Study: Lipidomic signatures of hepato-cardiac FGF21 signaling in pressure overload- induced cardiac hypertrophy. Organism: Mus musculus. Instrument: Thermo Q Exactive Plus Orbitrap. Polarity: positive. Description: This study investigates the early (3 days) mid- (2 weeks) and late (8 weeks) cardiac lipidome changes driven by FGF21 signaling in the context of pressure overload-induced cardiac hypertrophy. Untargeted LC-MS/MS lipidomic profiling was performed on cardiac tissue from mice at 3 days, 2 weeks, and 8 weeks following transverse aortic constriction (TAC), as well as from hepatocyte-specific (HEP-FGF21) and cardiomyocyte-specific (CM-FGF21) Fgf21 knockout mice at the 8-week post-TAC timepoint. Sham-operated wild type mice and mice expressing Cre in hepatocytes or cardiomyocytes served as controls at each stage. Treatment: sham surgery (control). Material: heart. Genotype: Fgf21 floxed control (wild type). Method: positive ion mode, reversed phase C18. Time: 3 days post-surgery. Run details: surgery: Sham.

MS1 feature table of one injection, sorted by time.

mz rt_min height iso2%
796.5266 5.68 1.0e5 -
786.6005 5.68 9.7e4 -
807.3191 5.68 9.3e4 -
797.5298 5.68 9.3e4 -
153.0907 5.68 7.9e4 -
199.3643 5.68 7.8e4 -
783.5628 5.69 1.4e6 -
865.5680 5.69 8.7e5 -
649.5187 5.69 7.6e5 15
647.4708 5.69 1.9e5 -
526.4305 5.69 1.6e5 -
404.4086 5.69 1.4e5 -
327.0072 5.69 8.6e4 -
844.4399 5.69 7.8e4 -
746.5117 5.71 4.8e5 -
848.5411 5.71 3.1e5 -
803.5394 5.71 2.6e5 -
784.5848 5.71 1.9e5 -
861.5464 5.71 1.3e5 -
860.5952 5.71 1.3e5 -
528.4098 5.71 1.2e5 -
175.1226 5.71 1.1e5 -
767.5731 5.71 9.5e4 -
828.5495 5.72 1.3e6 -
844.5231 5.72 1.9e5 -
715.5741 5.72 1.9e5 -
893.5995 5.72 1.7e5 -
510.3695 5.73 3.7e5 -
935.6461 5.73 2.3e5 -
822.5889 5.73 1.3e5 -
383.2792 5.73 1.3e5 -
383.0284 5.73 1.3e5 -
196.1327 5.73 9.9e4 -
165.1464 5.73 8.6e4 -
844.5819 5.75 4.3e5 -
765.0519 5.75 3.4e5 -
949.6624 5.75 1.5e5 -
850.2484 5.75 1.5e5 77
283.1743 5.75 1.3e5 -
907.6162 5.75 1.3e5 -
